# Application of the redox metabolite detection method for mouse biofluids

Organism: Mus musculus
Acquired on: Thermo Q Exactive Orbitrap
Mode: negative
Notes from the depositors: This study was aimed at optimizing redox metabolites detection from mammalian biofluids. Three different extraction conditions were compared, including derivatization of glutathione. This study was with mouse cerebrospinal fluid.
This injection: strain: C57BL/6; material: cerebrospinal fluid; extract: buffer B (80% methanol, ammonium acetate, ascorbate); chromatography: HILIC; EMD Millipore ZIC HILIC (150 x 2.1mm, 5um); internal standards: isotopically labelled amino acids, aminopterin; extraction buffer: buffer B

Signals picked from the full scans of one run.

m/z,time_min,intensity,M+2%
94.981,4.18,3.2e6,-
133.014,4.18,2.3e5,-
72.993,4.20,5.3e5,-
117.019,4.23,6.2e5,-
89.024,4.25,1.2e6,-
143.108,4.25,6.8e5,-
158.046,4.28,1.6e5,-
76.970,4.30,3.1e5,-
126.020,4.30,1.4e5,-
117.019,4.33,7.0e5,-
218.103,4.33,6.4e5,-
135.030,4.33,2.3e5,-
91.022,4.35,9.7e5,-
147.030,4.35,2.9e5,-
221.030,4.35,2.4e5,-
71.014,4.38,1.6e5,-
190.036,4.43,2.1e5,-
135.971,4.45,8.9e5,-
141.067,4.50,1.5e5,-
76.970,4.56,3.2e5,-
173.009,4.61,6.5e5,-
129.019,4.61,3.1e5,-
215.067,4.61,2.3e5,-
112.988,4.61,1.4e5,-
96.977,4.61,1.4e5,-
181.051,4.63,2.2e5,-
76.970,4.68,3.2e5,-
143.108,4.71,6.7e5,-
202.036,4.73,3.1e5,-
186.041,4.76,1.8e6,-
213.041,4.76,1.6e5,-
89.024,4.78,4.0e5,-
76.970,4.78,3.1e5,-
103.040,4.78,2.3e5,-
115.004,4.81,2.6e5,-
91.022,4.83,1.0e6,-
93.035,4.83,1.9e5,-
89.024,4.91,1.7e6,-
111.020,4.91,3.1e5,-
164.072,4.91,2.6e5,-
103.040,4.91,2.2e5,-
174.099,4.93,1.1e6,-
143.108,4.93,7.0e5,-
315.083,4.93,1.3e5,-
91.022,4.98,1.0e6,-
76.970,5.01,3.4e5,-
124.004,5.01,3.2e5,-
89.024,5.03,1.4e7,-
94.981,5.11,3.5e6,-
89.024,5.16,3.0e7,-
200.020,5.16,4.3e6,1
129.019,5.16,2.3e5,-
156.030,5.18,1.6e6,-
135.971,5.18,6.7e5,-
124.004,5.18,5.0e5,-
91.022,5.21,9.9e5,-
89.021,5.21,2.6e5,-
89.024,5.26,3.4e7,1
95.980,5.26,2.1e5,-
187.042,5.28,2.2e6,-
186.046,5.28,5.7e5,29
147.030,5.28,2.4e5,-
284.998,5.30,1.6e5,-
89.021,5.31,1.8e5,-
89.027,5.36,2.1e5,-
89.024,5.38,2.8e7,-
129.019,5.41,2.0e5,-
89.022,5.41,1.8e5,-
89.022,5.41,1.4e5,-
137.105,5.46,5.6e5,-
91.022,5.51,7.8e5,-
143.108,5.54,7.0e5,-
130.087,5.56,2.7e5,-
137.105,5.59,8.0e5,-
193.072,5.61,1.5e5,-
135.971,5.66,5.8e5,-
177.040,5.69,1.6e5,-
115.076,5.76,3.6e5,-
327.036,5.81,2.4e5,-
137.105,5.81,4.4e5,-
129.092,5.81,1.7e5,-
143.108,5.84,6.9e5,-
129.019,5.86,2.2e5,-
142.999,5.86,1.5e5,-
128.035,5.89,2.1e6,-
139.999,5.89,1.6e5,-
76.970,5.91,3.0e5,-
127.004,5.91,2.7e5,-
94.981,5.94,3.1e6,-
269.078,5.99,1.6e6,1
137.105,5.99,7.6e5,-
135.971,5.99,7.2e5,-
254.015,5.99,1.5e5,-
124.988,6.01,3.4e5,-
129.019,6.01,2.7e5,-
143.108,6.04,6.9e5,-
124.991,6.19,5.1e6,5
187.016,6.19,2.0e5,-
127.004,6.21,1.2e6,-
375.057,6.21,4.0e5,-
148.986,6.21,2.9e5,-
187.034,6.21,2.0e5,-
101.061,6.21,2.0e5,-
379.052,6.21,1.4e5,-
96.977,6.21,1.3e5,-
154.999,6.24,4.5e6,1
188.028,6.24,2.2e6,-
169.014,6.24,2.2e6,-
89.024,6.24,1.1e6,-
91.022,6.24,1.1e6,-
111.009,6.24,5.4e5,-
115.076,6.24,4.1e5,-
397.039,6.24,3.1e5,4
335.006,6.26,1.9e5,-
87.045,6.26,1.8e5,-
187.025,6.29,2.9e7,-
124.991,6.29,4.8e6,-
94.981,6.29,3.4e6,-
186.017,6.29,4.6e5,-
189.029,6.29,3.5e5,-
159.030,6.29,2.5e5,-
170.018,6.29,1.8e5,-
83.014,6.29,1.4e5,-
76.970,6.32,3.3e5,-
187.017,6.32,1.8e5,-
91.022,6.34,9.8e5,-
129.092,6.34,1.6e5,-
94.981,6.39,3.2e6,-
137.036,6.39,2.6e5,-
89.024,6.44,1.3e6,-
135.971,6.44,7.6e5,-
75.009,6.44,6.6e5,-
121.029,6.44,3.5e5,-
94.981,6.49,3.1e6,-
75.009,6.49,1.1e6,-
91.022,6.49,9.7e5,-
129.019,6.52,3.8e5,-
147.030,6.52,2.2e5,-
75.009,6.57,1.4e6,-
94.981,6.62,3.2e6,-
91.022,6.62,1.1e6,-
129.019,6.64,4.3e5,-
163.061,6.69,9.5e5,-
76.970,6.69,3.0e5,-
191.020,6.69,2.9e5,-
117.019,6.69,2.2e5,-
115.076,6.74,4.1e5,-
243.062,6.77,2.7e5,-
151.026,6.82,1.9e5,-
89.024,6.84,7.5e5,-
135.971,6.87,5.4e5,-
143.108,6.89,6.4e5,-
172.958,6.89,2.1e5,-
122.085,6.92,1.7e5,-
91.022,6.97,1.0e6,-
187.025,6.99,1.3e6,-
185.009,6.99,4.6e5,-
100.986,6.99,2.6e5,-
154.999,6.99,2.0e5,-
200.020,6.99,2.0e5,-
117.019,6.99,1.9e5,-
86.000,6.99,1.7e5,-
124.991,6.99,1.4e5,-
228.932,7.02,1.6e5,-
105.019,7.07,2.5e6,-
94.981,7.09,3.1e6,-
122.086,7.09,3.1e5,-
116.072,7.09,1.4e5,-
188.939,7.12,1.4e5,-
89.024,7.14,5.5e5,-
217.035,7.14,1.3e5,-
105.019,7.19,1.2e7,-
135.030,7.19,2.5e5,-
117.019,7.19,2.3e5,-
218.035,7.30,9.0e5,-
106.023,7.30,5.5e5,-
208.993,7.30,3.1e5,-
76.970,7.30,2.9e5,-
253.002,7.30,1.8e5,-
107.024,7.30,1.5e5,-
304.981,7.30,1.5e5,-
219.032,7.32,3.5e6,2
91.022,7.32,1.0e6,-
135.030,7.32,2.1e5,-
143.108,7.35,6.8e5,-
94.981,7.37,3.1e6,-
105.019,7.40,1.4e7,-
89.024,7.40,6.2e5,-
135.971,7.42,5.2e5,-
100.986,7.42,2.2e5,-
120.070,7.42,2.1e5,-
180.067,7.42,2.0e5,-
330.047,7.44,2.5e5,-
94.981,7.47,3.0e6,-
143.108,7.50,6.7e5,-
190.094,7.50,5.1e5,-
151.061,7.50,1.4e5,-
89.024,7.52,6.0e5,-
88.004,7.55,3.7e5,-
190.036,7.55,2.4e5,-
145.014,7.55,1.6e5,-
130.015,7.57,2.5e5,-
129.092,7.60,1.7e5,-
88.004,7.65,5.3e5,-
80.917,7.65,2.0e5,-
78.919,7.67,1.9e5,-
91.022,7.70,9.4e5,-
135.971,7.72,5.7e5,-
145.014,7.72,4.4e5,-
175.025,7.72,3.4e5,-
219.032,7.72,2.0e5,-
208.935,7.72,1.5e5,-
226.997,7.75,1.5e5,-
173.009,7.77,4.0e6,1
91.022,7.77,9.6e5,-
96.970,7.77,5.6e5,-
142.999,7.77,3.3e5,-
92.928,7.77,2.2e5,-
261.025,7.77,2.0e5,-
202.036,7.77,2.0e5,-
129.019,7.80,2.4e5,-
117.019,7.80,2.3e5,-
94.925,7.80,1.8e5,-
167.021,7.82,4.0e5,-
154.999,7.82,1.9e5,-
249.042,7.85,4.8e5,-
187.025,7.85,4.3e5,-
201.052,7.85,4.0e5,-
239.004,7.85,3.5e5,-
163.025,7.85,3.1e5,-
132.868,7.85,1.3e5,-
96.970,7.87,9.8e5,-
135.023,7.87,4.3e5,-
75.009,7.92,1.1e6,-
192.988,7.92,7.5e5,-
194.986,7.92,3.1e5,-
135.021,7.95,2.1e5,-
134.987,7.95,1.9e5,-
135.017,7.95,1.5e5,-
135.012,7.95,1.4e5,-
98.967,7.97,4.3e5,-
135.024,8.00,1.2e6,-
89.024,8.00,1.1e6,-
135.034,8.00,1.0e6,-
135.037,8.00,6.6e5,-
135.045,8.00,2.0e5,-
99.009,8.00,1.5e5,-
75.009,8.02,1.3e6,-
135.030,8.05,1.9e8,1
279.053,8.05,2.7e7,2
278.057,8.05,6.8e6,-
96.970,8.05,1.2e6,-
117.019,8.05,8.4e5,-
609.088,8.05,1.4e5,-
293.049,8.07,3.1e6,2
313.023,8.07,1.1e6,-
451.068,8.07,6.6e5,-
170.053,8.07,2.5e5,-
509.027,8.07,1.4e5,-
271.067,8.10,1.0e6,-
135.072,8.10,2.4e5,-
135.039,8.10,2.4e5,-
135.047,8.10,2.0e5,-
279.069,8.10,1.7e5,-
309.023,8.10,1.4e5,-
391.001,8.12,1.8e5,-
121.030,8.15,3.4e5,-
135.021,8.15,1.9e5,-
96.970,8.17,8.2e5,-
129.019,8.17,3.7e5,-
110.025,8.17,2.6e5,-
351.008,8.17,2.4e5,-
105.019,8.20,6.5e5,-
187.025,8.20,4.7e5,-
191.020,8.20,1.5e5,-
94.981,8.27,3.0e6,-
91.022,8.27,1.1e6,-
115.076,8.27,3.8e5,-
145.014,8.27,3.6e5,-
157.012,8.27,2.1e5,-
111.009,8.27,1.8e5,-
100.986,8.35,2.0e5,-
181.072,8.37,3.2e5,-
89.024,8.40,6.5e5,-
76.970,8.40,2.7e5,-
275.041,8.42,2.3e5,-
91.022,8.47,9.3e5,-
89.024,8.47,7.5e5,-
279.053,8.50,3.2e6,2
278.057,8.50,7.5e5,-
135.971,8.50,5.1e5,-
105.019,8.52,2.7e5,-
111.009,8.52,1.5e5,-
117.019,8.55,2.3e5,-
94.981,8.57,2.8e6,-
91.022,8.57,1.0e6,-
155.994,8.60,2.9e5,-
143.108,8.63,6.5e5,-
308.099,8.63,5.8e5,2
323.079,8.63,4.4e5,2
136.033,8.63,3.9e5,-
215.033,8.68,2.1e6,34
195.051,8.68,2.7e5,-
118.051,8.70,3.6e5,-
298.114,8.72,1.6e5,-
94.981,8.73,2.8e6,-
165.041,8.75,8.1e5,2
143.108,8.75,6.5e5,-
129.019,8.75,2.2e5,-
123.061,8.75,2.1e5,-
71.014,8.80,3.6e5,-
163.074,8.83,1.3e6,-
89.024,8.83,1.1e6,-
154.062,8.83,6.6e5,-
143.108,8.83,6.4e5,-
179.056,8.83,5.7e5,-
117.019,8.83,2.2e5,-
85.030,8.83,1.5e5,-
111.009,8.83,1.4e5,-
114.020,8.85,3.2e5,-
143.035,8.85,1.9e5,-
119.035,8.85,1.6e5,-
95.980,8.85,1.6e5,-
113.024,8.88,6.8e5,-
101.024,8.88,3.6e5,-
161.046,8.88,1.9e5,-
367.106,8.90,1.7e6,3
279.053,8.90,4.9e5,-
135.971,8.90,4.8e5,-
366.109,8.90,3.9e5,-
283.030,8.90,1.9e5,-
278.057,8.90,1.4e5,-
88.040,8.93,2.6e5,-
105.019,8.95,2.4e5,-
86.025,8.95,2.3e5,-
87.009,8.95,1.5e5,-
130.062,8.95,1.4e5,-
115.076,8.98,4.1e5,-
115.023,8.98,1.9e5,-
94.981,9.00,2.8e6,-
89.024,9.00,1.0e6,-
91.022,9.00,1.0e6,-
175.025,9.03,2.7e6,1
279.053,9.03,4.7e5,-
207.986,9.03,3.6e5,-
86.025,9.03,3.5e5,-
124.007,9.05,1.2e6,-
115.023,9.05,2.8e5,-
127.051,9.10,3.3e5,-
186.004,9.13,9.2e6,1
143.108,9.13,7.0e5,-
362.037,9.13,4.7e5,5
86.025,9.13,3.8e5,-
141.007,9.13,3.2e5,-
373.017,9.13,2.3e5,-
93.035,9.13,1.8e5,-
114.020,9.15,5.9e6,-
124.007,9.15,1.2e6,4
394.999,9.15,9.0e5,3
333.001,9.15,1.8e5,-
142.015,9.15,1.4e5,-
121.030,9.18,3.4e5,-
354.056,9.20,4.1e5,2
376.038,9.23,1.7e5,-
145.062,9.25,8.2e6,-
127.051,9.25,6.7e5,-
325.126,9.25,1.8e5,-
128.035,9.28,4.2e5,-
110.025,9.28,2.9e5,-
335.095,9.28,1.3e5,-
91.022,9.30,9.6e5,-
167.044,9.30,8.4e5,-
313.113,9.30,6.0e5,-
207.036,9.33,2.4e5,-
279.053,9.35,1.0e6,-
278.057,9.35,2.3e5,-
135.030,9.38,5.8e6,1
135.971,9.38,5.9e5,-
293.049,9.38,1.9e5,-
114.020,9.40,4.6e5,-
129.092,9.45,1.6e5,-
135.971,9.48,4.5e5,-
199.025,9.48,3.3e5,-
279.053,9.55,3.4e5,-
104.035,9.60,3.3e5,-
94.981,9.63,2.7e6,-
100.986,9.63,2.2e5,-
174.041,9.65,2.2e5,-
152.060,9.70,5.8e5,-
89.024,9.78,4.8e5,-
121.030,9.81,3.2e5,-
91.022,9.86,9.6e5,-
137.041,9.88,5.2e5,-
147.030,9.88,4.7e5,-
115.076,9.88,3.8e5,-
94.981,9.91,2.8e6,-
89.024,9.91,5.6e5,-
111.009,9.91,1.9e5,-
80.965,9.91,1.5e5,-
105.019,9.91,1.4e5,-
